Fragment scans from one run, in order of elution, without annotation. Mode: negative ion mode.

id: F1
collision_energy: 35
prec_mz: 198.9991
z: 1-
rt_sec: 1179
58.9925  205
68.9944  235
78.9577  30
90.9700  37
128.9955  999
146.9862  146
154.9585  131

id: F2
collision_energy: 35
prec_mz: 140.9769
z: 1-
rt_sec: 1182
56.9944  30
74.9924  999

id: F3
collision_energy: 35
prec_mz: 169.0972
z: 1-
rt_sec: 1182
71.0125  130
94.9917  175
125.0962  119
150.9370  155
157.0867  88
169.0972  999

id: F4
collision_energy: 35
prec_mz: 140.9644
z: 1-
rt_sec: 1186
56.9945  26
74.9924  999
117.0396  22
140.9647  29

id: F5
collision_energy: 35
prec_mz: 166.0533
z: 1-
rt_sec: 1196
79.9559  353
80.9638  28
122.0315  9
166.0532  999

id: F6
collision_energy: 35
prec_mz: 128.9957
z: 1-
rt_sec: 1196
58.9925  865
68.9944  744
78.0877  19
85.0281  63
87.1121  20
128.9956  999

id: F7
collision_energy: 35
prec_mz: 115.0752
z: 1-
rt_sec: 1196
50.9150  38
57.0589  38
68.9945  54
71.0125  999
71.0489  142
74.9923  101
115.0750  403

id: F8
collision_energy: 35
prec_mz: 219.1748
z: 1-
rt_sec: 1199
219.0787  8
219.1318  10
219.1748  999
219.2201  5
219.2585  13

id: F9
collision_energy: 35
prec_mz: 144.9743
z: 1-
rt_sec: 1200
56.9944  999
60.9918  135
65.0156  38
75.0171  32
83.0489  85
86.9881  37
100.9843  167
101.0591  80

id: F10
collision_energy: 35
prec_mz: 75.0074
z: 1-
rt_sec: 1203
61.3345  18
63.1586  17
72.9917  60
75.0074  999

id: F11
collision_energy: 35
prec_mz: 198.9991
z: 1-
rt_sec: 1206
58.9925  213
68.9944  232
78.9575  28
128.9955  999
146.9865  140
154.9586  133

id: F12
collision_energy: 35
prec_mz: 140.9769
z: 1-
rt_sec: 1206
56.9944  31
74.9924  999
122.9662  20

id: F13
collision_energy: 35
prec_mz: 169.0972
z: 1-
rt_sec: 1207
59.0418  80
94.9919  259
125.0958  187
150.9382  143
169.0971  999

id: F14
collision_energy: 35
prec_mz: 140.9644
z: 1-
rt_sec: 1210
56.9944  26
74.9924  999
117.0392  21
140.9646  33

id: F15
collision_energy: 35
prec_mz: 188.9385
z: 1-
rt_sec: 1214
56.9944  802
59.9839  98
74.9925  50
114.9637  121
139.9681  33
148.9605  317
162.9595  43
188.9384  999

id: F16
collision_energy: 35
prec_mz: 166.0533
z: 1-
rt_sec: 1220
79.9559  328
80.9637  28
122.0317  9
166.0532  999

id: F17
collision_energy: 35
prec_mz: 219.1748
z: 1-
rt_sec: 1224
219.0954  10
219.1389  11
219.1749  999
219.2208  8
219.2664  11

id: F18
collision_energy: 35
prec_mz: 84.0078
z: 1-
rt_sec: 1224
53.2248  810
57.5798  835
60.7418  857
78.1131  999
79.0701  874
80.0199  921

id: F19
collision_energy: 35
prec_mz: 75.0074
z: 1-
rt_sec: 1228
58.9530  16
64.2888  19
72.9918  79
73.0283  35
75.0074  999

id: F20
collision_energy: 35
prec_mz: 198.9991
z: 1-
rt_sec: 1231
58.9925  204
68.9944  273
78.9576  39
90.9698  26
128.9956  999
130.9914  24
146.9864  158
154.9588  146
180.9548  22

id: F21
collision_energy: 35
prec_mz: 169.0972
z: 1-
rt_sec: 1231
94.9914  229
106.9485  69
125.0960  131
150.9370  181
169.0970  999

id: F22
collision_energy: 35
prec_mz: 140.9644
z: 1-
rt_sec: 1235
56.9944  37
74.9924  999
140.9645  35

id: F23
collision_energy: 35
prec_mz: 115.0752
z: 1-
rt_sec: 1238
50.9702  30
51.8959  32
59.0126  53
68.9945  80
71.0125  999
71.0491  134
74.9928  164
80.9883  44
97.0279  43
115.0751  290

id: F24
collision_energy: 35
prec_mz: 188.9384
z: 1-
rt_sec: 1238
56.9945  667
59.9839  102
74.9924  49
114.9638  123
148.9607  307
162.9586  54
188.9385  999

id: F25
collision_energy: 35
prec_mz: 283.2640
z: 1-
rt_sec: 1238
75.9189  18
283.2638  999

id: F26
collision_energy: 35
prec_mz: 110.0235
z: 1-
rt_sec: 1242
71.1928  823
74.3819  999
85.2067  946

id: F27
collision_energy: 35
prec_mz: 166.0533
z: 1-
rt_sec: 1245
79.9560  325
80.9638  32
166.0532  999

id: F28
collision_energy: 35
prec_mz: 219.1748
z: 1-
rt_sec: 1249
219.0787  8
219.1303  10
219.1749  999
219.2091  13
219.2593  12

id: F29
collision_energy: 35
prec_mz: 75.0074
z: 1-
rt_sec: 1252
53.5918  13
55.7311  17
57.4806  13
70.3500  17
72.9917  53
73.0282  18
75.0074  999

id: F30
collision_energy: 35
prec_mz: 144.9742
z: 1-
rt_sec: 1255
56.9944  999
58.9054  34
60.9916  133
83.0486  65
92.9348  39
99.0802  47
100.9842  141
101.0593  138

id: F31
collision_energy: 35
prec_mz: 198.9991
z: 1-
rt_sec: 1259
58.9925  225
68.9944  236
78.9576  27
90.9700  26
128.9956  999
130.9914  29
146.9862  144
154.9588  138
158.9864  22

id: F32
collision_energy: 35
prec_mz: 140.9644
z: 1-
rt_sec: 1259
56.9945  32
74.9924  999
140.9638  31

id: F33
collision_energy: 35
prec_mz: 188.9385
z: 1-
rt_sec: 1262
56.9944  743
59.9838  113
74.9926  42
79.9425  29
99.0414  49
114.9635  154
127.9049  27
148.9607  469
162.9593  55
188.9383  999

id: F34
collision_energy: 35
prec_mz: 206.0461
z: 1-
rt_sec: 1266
79.9559  47
166.0323  23
166.0533  999

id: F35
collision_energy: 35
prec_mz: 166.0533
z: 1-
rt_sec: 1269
79.9560  340
80.9638  31
122.0314  7
166.0532  999

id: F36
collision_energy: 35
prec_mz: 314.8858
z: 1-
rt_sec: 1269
90.9378  81
96.9355  79
274.8933  157
281.7216  104
288.9026  154
296.8740  999
314.8844  937

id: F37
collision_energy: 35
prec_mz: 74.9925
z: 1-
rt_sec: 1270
52.1050  30
61.7402  30
63.0261  31
72.9917  92
74.9925  999

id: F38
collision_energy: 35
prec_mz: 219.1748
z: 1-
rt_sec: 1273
219.0808  9
219.1403  13
219.1749  999
219.2199  9
219.2564  11

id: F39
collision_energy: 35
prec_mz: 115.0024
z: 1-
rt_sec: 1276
68.9944  131
71.0125  999
71.0488  146
74.9923  170
90.0764  44
115.0021  89

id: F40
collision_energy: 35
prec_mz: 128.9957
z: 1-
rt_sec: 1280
58.9925  693
68.9944  642
85.0281  86
85.0646  23
128.9956  999

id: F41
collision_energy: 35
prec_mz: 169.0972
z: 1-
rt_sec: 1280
71.0126  83
94.9916  174
125.0961  186
139.8938  81
150.9371  131
169.0978  999

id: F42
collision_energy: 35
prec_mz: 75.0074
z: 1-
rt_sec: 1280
72.9918  28
73.0283  20
75.0074  999

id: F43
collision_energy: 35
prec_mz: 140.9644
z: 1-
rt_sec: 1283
60.9916  21
74.9924  999
117.0396  22
140.9644  37

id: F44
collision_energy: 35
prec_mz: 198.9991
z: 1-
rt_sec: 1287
58.9925  207
68.9944  269
78.9576  33
90.9699  21
128.9956  999
130.9906  23
146.9864  127
154.9586  164

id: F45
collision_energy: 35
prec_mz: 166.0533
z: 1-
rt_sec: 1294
79.9559  331
80.9637  27
166.0532  999

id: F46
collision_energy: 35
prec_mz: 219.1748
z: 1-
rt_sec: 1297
219.0847  9
219.1748  999
219.2205  10
219.2529  9

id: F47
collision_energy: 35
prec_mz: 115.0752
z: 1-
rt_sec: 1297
59.0123  45
68.9944  92
71.0125  999
71.0488  194
74.9924  173
115.0752  434

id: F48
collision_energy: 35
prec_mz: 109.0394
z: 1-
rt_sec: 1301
58.5765  759
60.5141  999
61.6622  915
62.9974  743
67.1935  849
68.9160  896
91.2440  900

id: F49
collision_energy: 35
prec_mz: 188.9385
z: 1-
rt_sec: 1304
56.9945  760
59.9839  102
66.9039  36
71.9969  36
74.9923  37
99.0412  43
103.0022  38
114.9634  120
145.0125  35
148.9606  608
188.9385  999

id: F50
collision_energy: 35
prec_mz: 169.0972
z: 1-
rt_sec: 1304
55.9317  76
71.0123  93
94.9918  234
119.9859  76
125.0958  234
150.9366  110
169.0971  999

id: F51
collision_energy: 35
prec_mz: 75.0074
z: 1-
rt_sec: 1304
54.1135  19
54.1159  16
72.9918  29
75.0074  999

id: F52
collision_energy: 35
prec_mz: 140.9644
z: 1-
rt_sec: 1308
56.9944  25
74.9924  999
117.0393  22

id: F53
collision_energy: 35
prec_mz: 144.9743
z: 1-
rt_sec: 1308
56.9945  999
60.9916  153
73.1080  40
76.0570  41
79.0846  48
98.9312  40
99.0411  74
100.9842  199
101.0593  129
125.0013  46

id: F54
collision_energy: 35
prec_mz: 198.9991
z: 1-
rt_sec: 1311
58.9925  206
68.9943  246
74.9924  21
78.9576  29
90.9700  32
128.9955  999
146.9863  136
154.9584  155
180.9557  22

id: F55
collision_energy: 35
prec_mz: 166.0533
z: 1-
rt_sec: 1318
79.9559  324
80.9638  31
122.0317  7
166.0532  999

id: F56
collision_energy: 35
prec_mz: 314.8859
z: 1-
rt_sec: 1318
53.9400  54
63.0896  64
145.1450  78
223.8593  70
248.9247  82
274.8932  109
288.9007  115
296.8742  999
314.8841  873

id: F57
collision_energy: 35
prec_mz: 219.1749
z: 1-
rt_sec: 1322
219.0935  12
219.1403  11
219.1748  999
219.2205  12
219.2685  9

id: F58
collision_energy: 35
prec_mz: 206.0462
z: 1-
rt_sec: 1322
79.9560  46
166.0533  999

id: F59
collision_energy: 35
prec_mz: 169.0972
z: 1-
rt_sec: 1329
65.9275  84
71.0119  111
74.9803  73
94.9917  347
108.0282  83
125.0959  156
169.0972  999

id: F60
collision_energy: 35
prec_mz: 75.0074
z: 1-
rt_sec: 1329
50.8158  16
54.2116  14
58.3116  17
58.4961  17
69.5053  16
70.6806  17
72.9919  70
73.0281  32
75.0074  999

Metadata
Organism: Mus musculus
Instrument: Thermo Q Exactive Orbitrap
This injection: genotype: Akita diabetic dam; health: diabetic pregnancy (hyperglycemic); material: fetal heart; treatment: 13C-glucose infusion of dam for 3 hours; time: embryonic day 12
Dataset: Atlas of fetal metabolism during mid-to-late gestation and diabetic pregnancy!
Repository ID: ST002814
